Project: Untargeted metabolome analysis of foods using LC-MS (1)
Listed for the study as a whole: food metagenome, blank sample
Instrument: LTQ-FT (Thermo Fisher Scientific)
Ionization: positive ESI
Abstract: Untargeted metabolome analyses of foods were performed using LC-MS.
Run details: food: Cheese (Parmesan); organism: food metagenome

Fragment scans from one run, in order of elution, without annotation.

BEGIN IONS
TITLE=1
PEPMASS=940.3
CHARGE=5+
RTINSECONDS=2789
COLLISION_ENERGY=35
1831.0 163
1868.8 179
1870.7 503
1872.8 184
1875.4 387
1912.1 107
1924.0 170
1935.7 349
1946.1 370
1956.2 199
1963.5 347
1971.6 555
1979.5 252
1982.0 132
1987.3 999
1995.7 214
1997.2 107
1998.9 128
END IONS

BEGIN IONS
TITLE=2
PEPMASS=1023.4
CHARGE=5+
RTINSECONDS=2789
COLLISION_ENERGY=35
1873.8 86
1894.5 206
1920.7 141
1933.3 90
1937.9 133
1944.7 218
1953.7 76
1966.1 466
1970.9 217
1973.1 97
1976.0 586
1976.6 999
1977.6 524
1978.8 80
1983.8 191
1985.4 77
1991.4 174
1993.1 241
END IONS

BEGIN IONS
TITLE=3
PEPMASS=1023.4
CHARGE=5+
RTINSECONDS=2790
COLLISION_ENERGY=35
1810.5 108
1916.0 89
1939.1 112
1941.9 999
1951.3 97
1956.4 260
1959.2 92
1965.6 190
1969.0 407
1977.7 140
1980.6 110
1981.6 319
1983.9 124
1987.2 210
1988.2 138
1989.6 91
1991.0 472
1995.5 389
END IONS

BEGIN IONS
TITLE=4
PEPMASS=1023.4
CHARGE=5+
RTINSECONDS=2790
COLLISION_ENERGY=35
914.5 298
977.7 552
991.5 459
1000.4 570
1005.9 380
1055.0 378
1094.0 999
1169.3 395
1218.6 487
1222.0 392
1942.8 392
1963.2 260
1972.8 334
1983.7 441
1986.7 268
1989.4 320
1990.6 271
1996.3 587
END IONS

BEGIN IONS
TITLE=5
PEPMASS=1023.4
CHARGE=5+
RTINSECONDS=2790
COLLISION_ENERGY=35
1862.0 216
1880.4 346
1888.4 523
1902.5 642
1938.0 194
1942.6 167
1954.2 898
1958.4 358
1959.4 203
1967.3 396
1970.0 560
1971.4 373
1972.4 999
1974.4 634
1982.4 942
1986.9 180
1991.4 744
1997.3 180
END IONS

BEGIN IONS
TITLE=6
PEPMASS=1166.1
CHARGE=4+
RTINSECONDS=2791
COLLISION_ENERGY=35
828.5 84
896.9 660
979.4 157
988.3 440
1025.9 84
1047.9 120
1051.1 87
1091.6 112
1319.4 79
1344.6 999
1345.5 251
1400.9 287
1522.9 83
1655.9 72
1896.1 73
1974.9 141
1976.1 109
1998.0 113
END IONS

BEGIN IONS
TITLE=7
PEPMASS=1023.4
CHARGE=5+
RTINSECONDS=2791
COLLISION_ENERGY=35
914.4 357
977.6 485
991.6 599
1000.3 770
1055.0 207
1094.2 999
1169.4 564
1218.8 534
1221.9 312
1284.0 216
1321.7 237
1340.7 340
1875.2 413
1912.4 317
1936.8 205
1950.9 404
1977.6 317
1989.4 252
END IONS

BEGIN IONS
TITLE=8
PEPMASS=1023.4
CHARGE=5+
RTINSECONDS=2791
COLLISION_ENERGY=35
977.8 515
991.8 744
1000.4 994
1006.0 629
1055.5 258
1078.7 400
1094.1 998
1094.8 290
1133.0 312
1169.5 999
1218.8 822
1222.0 807
1284.2 260
1321.9 522
1340.9 367
1975.4 438
1995.9 925
1998.9 236
END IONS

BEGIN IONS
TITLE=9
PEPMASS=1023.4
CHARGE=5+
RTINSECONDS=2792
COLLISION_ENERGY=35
1917.7 77
1921.4 839
1926.9 201
1941.7 91
1945.1 68
1962.3 524
1968.9 174
1970.5 69
1973.2 62
1975.5 151
1976.9 142
1978.8 999
1985.4 59
1988.7 277
1989.9 93
1993.5 83
1996.3 84
1997.4 262
END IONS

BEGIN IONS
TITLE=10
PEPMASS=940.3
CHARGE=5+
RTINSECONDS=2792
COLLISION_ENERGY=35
894.7 164
902.2 209
917.4 178
1080.1 108
1118.1 118
1183.3 108
1812.3 113
1922.2 152
1928.8 149
1930.4 305
1938.0 124
1939.8 536
1968.3 113
1975.7 999
1979.3 134
1990.8 157
1994.0 113
1999.4 582
END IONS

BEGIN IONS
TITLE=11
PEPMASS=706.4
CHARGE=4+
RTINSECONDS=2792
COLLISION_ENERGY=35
245.2 115
489.3 89
560.4 96
722.3 224
755.3 702
779.0 999
811.5 205
851.1 141
860.4 949
1009.3 115
1083.0 245
1132.4 402
1168.0 663
1882.4 312
1940.6 92
1955.6 98
1991.6 358
1998.7 91
END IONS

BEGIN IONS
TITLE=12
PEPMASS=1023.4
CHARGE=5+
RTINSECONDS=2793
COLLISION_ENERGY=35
999.9 207
1093.7 138
1169.0 229
1218.4 105
1321.4 114
1879.8 296
1950.0 347
1954.3 110
1962.6 123
1974.3 181
1977.4 999
1981.3 155
1985.8 111
1986.8 213
1987.7 102
1992.1 130
1994.6 107
1995.3 176
END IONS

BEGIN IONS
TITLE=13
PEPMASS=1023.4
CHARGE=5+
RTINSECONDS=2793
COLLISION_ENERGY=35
914.7 355
977.8 544
991.8 590
1000.4 692
1006.0 427
1054.9 404
1078.7 354
1094.0 714
1094.7 393
1169.5 999
1175.8 261
1218.8 619
1219.4 254
1222.0 856
1284.3 275
1321.9 264
1971.7 240
1994.3 403
END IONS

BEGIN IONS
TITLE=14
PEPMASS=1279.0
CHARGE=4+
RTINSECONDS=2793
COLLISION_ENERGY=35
1094.7 126
1151.8 183
1175.5 117
1218.7 999
1221.8 303
1250.0 354
1321.9 698
1340.9 433
1406.2 509
1458.3 576
1461.0 205
1558.2 146
1558.9 445
1628.8 128
1827.3 161
1828.0 135
1919.1 120
1953.6 125
END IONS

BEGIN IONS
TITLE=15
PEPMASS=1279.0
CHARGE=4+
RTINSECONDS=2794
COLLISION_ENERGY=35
1094.7 177
1132.7 162
1151.8 294
1175.6 192
1218.6 912
1221.7 317
1249.9 284
1321.7 999
1340.6 526
1406.0 651
1458.1 684
1460.9 251
1558.5 732
1628.8 136
1827.0 168
1902.0 204
1979.4 325
1986.6 205
END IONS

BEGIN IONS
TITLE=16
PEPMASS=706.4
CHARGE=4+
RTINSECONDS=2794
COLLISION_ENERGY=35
245.1 115
489.3 118
560.3 121
722.3 238
755.4 718
779.1 999
811.4 235
851.1 175
860.4 903
1009.3 135
1083.0 304
1132.4 469
1168.0 727
1964.3 151
1971.9 253
1974.9 140
1993.4 242
1999.5 176
END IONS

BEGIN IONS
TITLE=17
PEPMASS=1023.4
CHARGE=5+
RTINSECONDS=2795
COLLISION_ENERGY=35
914.6 343
977.8 557
991.8 599
1000.5 704
1006.1 460
1055.1 360
1078.7 243
1094.1 999
1133.0 279
1169.4 916
1175.7 304
1218.8 595
1222.0 738
1284.1 233
1321.9 321
1341.0 338
1962.0 239
1999.7 213
END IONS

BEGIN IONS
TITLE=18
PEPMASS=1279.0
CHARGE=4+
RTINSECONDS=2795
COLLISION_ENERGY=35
1094.8 125
1151.8 262
1175.8 216
1218.7 989
1221.7 365
1250.1 340
1321.8 999
1340.7 503
1406.2 503
1458.3 426
1461.0 208
1462.0 116
1558.6 705
1628.7 106
1827.3 171
1828.1 130
1990.9 211
1995.5 201
END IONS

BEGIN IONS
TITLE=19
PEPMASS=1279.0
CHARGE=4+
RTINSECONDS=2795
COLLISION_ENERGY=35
1151.8 300
1175.6 313
1218.6 999
1221.6 434
1249.9 320
1321.7 899
1340.6 550
1406.2 361
1458.1 592
1461.0 206
1558.5 634
1827.3 153
1931.6 216
1981.8 307
1991.8 160
1994.5 209
1995.7 535
1998.7 398
END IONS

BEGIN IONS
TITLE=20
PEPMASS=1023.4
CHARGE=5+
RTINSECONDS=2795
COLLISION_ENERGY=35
914.5 349
977.9 485
992.0 407
1000.4 729
1006.1 521
1055.2 287
1079.0 295
1094.3 999
1169.6 759
1218.9 471
1219.8 161
1222.1 667
1284.4 345
1322.2 346
1966.1 158
1976.2 147
1988.5 395
1990.3 396
END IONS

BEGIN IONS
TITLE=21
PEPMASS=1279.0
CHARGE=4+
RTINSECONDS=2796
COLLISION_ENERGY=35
1094.8 122
1151.8 263
1175.8 219
1218.9 893
1221.9 320
1250.2 609
1322.0 999
1340.4 131
1341.0 443
1406.5 470
1458.4 600
1461.0 155
1462.0 106
1558.9 721
1827.4 176
1828.2 139
1975.2 116
1993.6 301
END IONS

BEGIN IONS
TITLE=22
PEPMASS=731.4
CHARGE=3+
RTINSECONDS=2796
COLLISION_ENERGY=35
529.5 45
642.6 32
654.6 67
660.5 598
693.5 999
770.7 39
833.2 36
926.0 32
967.4 96
981.4 46
990.0 336
990.8 88
1023.6 49
1024.3 74
1032.9 44
1966.4 85
1988.2 220
1989.7 61
END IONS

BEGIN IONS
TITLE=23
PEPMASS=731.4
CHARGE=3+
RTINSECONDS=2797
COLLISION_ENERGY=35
529.6 32
642.6 30
654.6 68
660.4 561
669.2 34
693.5 999
899.8 40
967.5 84
981.1 58
989.9 366
990.8 63
1023.9 96
1033.0 31
1953.5 30
1982.8 170
1987.0 36
1987.8 39
1997.5 30
END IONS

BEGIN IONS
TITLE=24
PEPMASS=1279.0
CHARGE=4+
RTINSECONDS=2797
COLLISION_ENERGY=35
1094.7 126
1151.9 206
1169.3 87
1175.6 237
1218.8 999
1221.9 308
1250.0 330
1321.9 799
1340.8 540
1406.2 425
1458.2 481
1461.0 181
1558.7 710
1628.7 113
1827.4 119
1979.0 120
1991.8 108
1995.1 348
END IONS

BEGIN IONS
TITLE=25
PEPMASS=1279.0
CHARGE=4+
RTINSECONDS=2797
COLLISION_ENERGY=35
1094.8 128
1151.8 216
1175.4 217
1218.5 999
1221.7 386
1250.0 251
1321.7 774
1340.6 307
1405.9 303
1458.1 487
1461.0 203
1558.5 601
1827.6 194
1971.6 280
1977.1 180
1979.0 672
1980.5 145
1993.2 180
END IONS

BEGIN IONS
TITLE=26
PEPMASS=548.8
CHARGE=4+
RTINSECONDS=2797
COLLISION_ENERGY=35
215.0 25
495.6 137
660.4 999
1997.3 80
END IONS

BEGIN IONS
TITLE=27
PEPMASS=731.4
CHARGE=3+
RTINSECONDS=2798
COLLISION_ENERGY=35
529.6 45
654.6 78
660.5 611
693.5 999
832.9 39
899.8 35
966.5 34
967.5 81
981.0 57
982.0 42
990.0 333
990.8 84
1023.7 67
1024.4 70
1922.6 53
1986.8 36
1990.5 94
1999.5 37
END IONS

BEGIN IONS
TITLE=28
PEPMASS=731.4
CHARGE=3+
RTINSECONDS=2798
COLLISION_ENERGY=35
654.6 53
660.4 528
693.5 999
833.5 51
860.3 41
966.6 48
967.5 73
981.1 57
989.7 129
990.3 266
1024.0 103
1838.0 38
1921.0 59
1925.7 41
1949.6 48
1970.2 223
1993.1 53
1998.5 67
END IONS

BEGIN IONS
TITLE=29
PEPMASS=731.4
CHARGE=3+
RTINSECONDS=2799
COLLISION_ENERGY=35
529.5 45
654.6 69
660.6 664
693.5 999
770.7 37
833.0 49
833.8 35
916.9 39
966.9 65
967.9 79
980.9 43
981.8 38
989.9 324
991.0 131
1023.8 114
1032.7 52
1959.2 43
1992.0 37
END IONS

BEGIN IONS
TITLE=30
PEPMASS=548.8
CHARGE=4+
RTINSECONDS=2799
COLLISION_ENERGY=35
215.1 25
495.5 166
660.4 999
1926.1 36
1972.8 23
1988.4 23
END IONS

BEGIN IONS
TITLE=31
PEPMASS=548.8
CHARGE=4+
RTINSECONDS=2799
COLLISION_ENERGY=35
495.5 126
660.3 999
661.2 32
END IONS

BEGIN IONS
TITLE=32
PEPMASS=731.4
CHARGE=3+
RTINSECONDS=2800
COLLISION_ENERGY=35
574.1 38
654.7 88
660.5 492
687.6 34
693.5 999
967.3 83
980.9 46
989.7 148
990.4 272
991.2 36
1024.1 119
1872.7 49
1930.5 132
1959.4 34
1962.6 171
1970.6 101
1983.1 52
1989.2 37
END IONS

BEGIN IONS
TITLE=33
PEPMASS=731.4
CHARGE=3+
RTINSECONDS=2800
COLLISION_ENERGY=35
654.6 62
660.4 543
693.5 999
899.6 63
966.4 75
967.3 131
980.9 69
989.7 236
990.3 275
1023.9 124
1898.9 103
1947.5 178
1954.0 206
1966.2 102
1988.1 150
1992.1 75
1995.4 255
1999.3 81
END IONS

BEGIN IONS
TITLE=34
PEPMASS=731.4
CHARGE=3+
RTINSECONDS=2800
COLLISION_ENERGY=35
654.8 70
660.6 606
693.5 999
967.4 98
981.0 44
981.8 45
989.7 111
990.4 204
1023.7 50
1024.4 56
1898.8 46
1926.1 49
1943.8 41
1945.8 102
1968.0 61
1983.6 93
1987.1 95
1992.5 86
END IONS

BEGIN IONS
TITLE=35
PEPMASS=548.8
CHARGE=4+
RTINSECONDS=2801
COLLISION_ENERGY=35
215.0 25
495.6 134
660.4 999
1986.5 36
END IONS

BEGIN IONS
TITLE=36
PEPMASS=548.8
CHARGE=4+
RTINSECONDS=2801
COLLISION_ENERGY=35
215.1 26
495.5 147
660.3 999
661.1 21
1972.8 91
1982.4 45
1985.6 29
1987.6 35
END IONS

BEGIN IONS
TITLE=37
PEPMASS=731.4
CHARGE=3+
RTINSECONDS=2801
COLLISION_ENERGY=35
654.8 65
660.5 587
661.3 68
693.6 999
966.9 74
967.9 51
989.7 110
990.4 224
991.2 53
1023.9 76
1877.6 48
1949.2 66
1967.7 113
1970.5 126
1979.0 88
1980.9 58
1989.2 258
1996.1 74
END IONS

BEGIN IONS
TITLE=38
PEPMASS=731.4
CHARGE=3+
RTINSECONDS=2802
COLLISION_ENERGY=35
654.7 64
660.2 193
660.8 274
693.0 46
693.6 999
832.8 41
967.5 75
989.9 202
990.9 102
1023.8 44
1024.4 61
1033.0 46
1965.0 43
1970.4 134
1979.0 105
1983.8 136
1987.3 71
1989.8 38
END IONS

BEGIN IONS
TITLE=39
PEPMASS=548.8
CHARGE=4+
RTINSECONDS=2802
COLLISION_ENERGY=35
215.1 24
495.5 143
660.3 999
661.1 32
1950.0 27
1966.4 37
END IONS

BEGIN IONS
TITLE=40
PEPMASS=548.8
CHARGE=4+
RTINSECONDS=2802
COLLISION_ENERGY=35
215.0 28
495.6 157
660.4 999
661.5 21
1991.2 46
END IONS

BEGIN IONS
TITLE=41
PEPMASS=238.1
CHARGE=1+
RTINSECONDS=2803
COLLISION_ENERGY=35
166.1 52
192.0 999
219.9 923
END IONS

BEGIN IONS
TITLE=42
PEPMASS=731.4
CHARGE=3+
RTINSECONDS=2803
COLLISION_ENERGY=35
654.8 86
660.3 583
661.1 362
693.2 687
693.8 999
832.9 66
967.2 105
967.8 78
990.0 395
990.9 149
1023.9 124
1024.7 88
1032.9 66
1963.3 78
1973.1 227
1977.0 312
1988.8 126
1995.5 62
END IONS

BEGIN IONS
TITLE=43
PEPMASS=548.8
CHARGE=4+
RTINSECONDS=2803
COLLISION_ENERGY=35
215.1 29
495.6 154
660.4 999
661.6 29
END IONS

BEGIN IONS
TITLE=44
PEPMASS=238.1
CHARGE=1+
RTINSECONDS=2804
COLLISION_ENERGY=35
166.1 51
192.0 999
220.0 873
END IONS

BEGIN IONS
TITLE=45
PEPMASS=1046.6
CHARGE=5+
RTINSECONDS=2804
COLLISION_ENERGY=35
1122.3 158
1788.8 126
1893.6 227
1918.9 149
1935.5 178
1936.5 292
1940.5 262
1946.9 140
1952.4 122
1956.1 318
1965.5 226
1971.9 218
1984.7 660
1988.5 250
1990.2 999
1994.4 736
1997.1 128
1998.1 109
END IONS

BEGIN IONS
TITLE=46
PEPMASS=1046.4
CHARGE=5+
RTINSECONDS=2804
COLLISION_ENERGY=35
942.4 78
1000.2 129
1019.8 86
1022.7 187
1122.1 98
1197.4 79
1250.0 97
1811.3 163
1940.5 165
1950.3 80
1965.2 201
1973.5 999
1974.9 329
1978.5 437
1981.2 190
1983.7 109
1995.1 106
1997.1 75
END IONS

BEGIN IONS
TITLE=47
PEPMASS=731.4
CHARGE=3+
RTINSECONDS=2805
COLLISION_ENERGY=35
654.7 50
660.4 350
661.1 160
693.6 999
967.3 79
968.3 43
989.9 258
990.9 112
1023.8 106
1916.7 45
1918.2 56
1935.3 121
1975.4 219
1980.8 103
1981.7 174
1985.1 45
1988.5 46
1993.8 156
END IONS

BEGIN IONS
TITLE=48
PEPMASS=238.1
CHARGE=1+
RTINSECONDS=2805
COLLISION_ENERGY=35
166.1 65
192.0 999
219.9 891
END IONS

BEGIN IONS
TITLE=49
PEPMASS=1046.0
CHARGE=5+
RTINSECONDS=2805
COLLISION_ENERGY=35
1812.2 297
1913.5 68
1930.7 999
1938.4 444
1943.2 109
1954.7 320
1967.1 75
1970.6 253
1973.8 82
1978.4 460
1983.1 418
1986.8 75
1989.3 73
1993.2 112
1994.5 284
1997.0 237
1998.1 103
1999.1 111
END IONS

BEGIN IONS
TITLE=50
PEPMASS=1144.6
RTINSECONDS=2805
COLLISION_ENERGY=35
1116.7 999
END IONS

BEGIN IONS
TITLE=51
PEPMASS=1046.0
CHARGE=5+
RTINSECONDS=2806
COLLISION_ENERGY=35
1918.9 74
1920.0 63
1960.7 21
1968.9 58
1976.8 30
1990.3 999
1991.0 67
1992.8 28
1995.9 27
1997.0 95
1999.4 47
END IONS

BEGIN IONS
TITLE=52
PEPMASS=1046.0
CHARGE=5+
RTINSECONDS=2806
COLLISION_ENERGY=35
1865.6 999
1884.7 237
1887.7 178
1936.3 253
1958.8 191
1968.5 620
1970.1 151
1974.9 942
1977.2 228
1982.6 311
1984.6 168
1987.8 160
1989.3 460
1991.3 172
1993.1 235
1996.7 135
1997.4 369
1998.3 500
END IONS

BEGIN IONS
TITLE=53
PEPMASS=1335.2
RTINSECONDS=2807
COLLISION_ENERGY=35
799.0 65
1094.8 113
1151.7 168
1152.9 58
1225.9 56
1237.4 70
1245.2 70
1258.3 55
1264.9 74
1283.9 350
1285.4 55
1293.8 92
1296.5 155
1306.1 67
1309.6 999
1310.5 165
1314.9 95
1315.6 237
END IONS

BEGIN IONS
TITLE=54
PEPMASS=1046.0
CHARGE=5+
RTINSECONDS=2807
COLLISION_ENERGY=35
1745.4 93
1888.6 478
1902.1 105
1907.9 149
1918.3 94
1931.8 302
1949.3 95
1968.1 135
1969.7 781
1970.7 283
1974.0 94
1974.6 200
1979.7 235
1987.6 140
1993.7 999
1995.1 153
1996.2 119
1997.7 93
END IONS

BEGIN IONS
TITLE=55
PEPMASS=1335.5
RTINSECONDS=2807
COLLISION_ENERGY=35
799.3 114
898.7 67
1094.7 67
1135.3 56
1151.8 188
1152.9 58
1207.7 94
1225.8 82
1245.4 125
1261.7 41
1283.9 195
1296.7 287
1297.7 38
1306.2 52
1309.8 999
1311.0 104
1312.5 44
1315.4 320
END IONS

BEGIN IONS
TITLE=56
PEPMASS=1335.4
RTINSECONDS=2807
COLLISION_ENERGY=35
799.2 68
987.4 45
1094.8 68
1135.2 82
1151.9 151
1152.8 50
1245.4 102
1261.8 50
1264.9 50
1277.6 52
1283.9 102
1292.1 57
1293.8 53
1296.6 353
1308.7 52
1309.7 999
1310.9 163
1315.5 204
END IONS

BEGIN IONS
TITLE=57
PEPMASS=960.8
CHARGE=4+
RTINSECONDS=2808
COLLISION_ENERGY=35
695.2 246
1068.8 418
1103.6 454
1104.4 626
1135.4 999
1136.1 295
1191.8 294
1192.5 509
1226.1 451
1226.8 216
1923.5 186
1942.3 949
1950.4 222
1968.2 185
1976.4 167
1982.0 247
1984.6 776
1990.4 475
END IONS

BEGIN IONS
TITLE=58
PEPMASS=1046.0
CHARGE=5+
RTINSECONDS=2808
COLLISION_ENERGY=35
1755.7 63
1881.6 188
1901.7 141
1946.2 82
1951.2 66
1955.3 66
1959.3 146
1961.9 254
1970.4 175
1971.4 187
1982.0 230
1982.8 999
1985.3 79
1986.3 323
1988.7 118
1990.9 126
1994.5 88
1998.9 326
END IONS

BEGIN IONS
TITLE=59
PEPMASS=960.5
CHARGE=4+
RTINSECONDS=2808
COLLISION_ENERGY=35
817.2 228
1068.4 637
1103.6 520
1104.3 999
1135.3 947
1135.9 375
1192.1 737
1225.7 405
1226.4 482
1957.8 270
1965.7 270
1975.5 748
1977.3 673
1979.9 547
1989.7 243
1994.0 378
1995.1 456
1997.3 276
END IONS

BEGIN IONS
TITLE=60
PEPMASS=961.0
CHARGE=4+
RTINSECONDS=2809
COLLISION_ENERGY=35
695.2 306
1068.2 334
1068.9 340
1103.7 633
1104.4 946
1135.4 988
1136.3 255
1192.0 440
1192.7 355
1226.1 638
1227.0 304
1934.7 261
1948.8 999
1968.9 303
1971.3 616
1979.6 220
1984.3 345
1999.1 722
END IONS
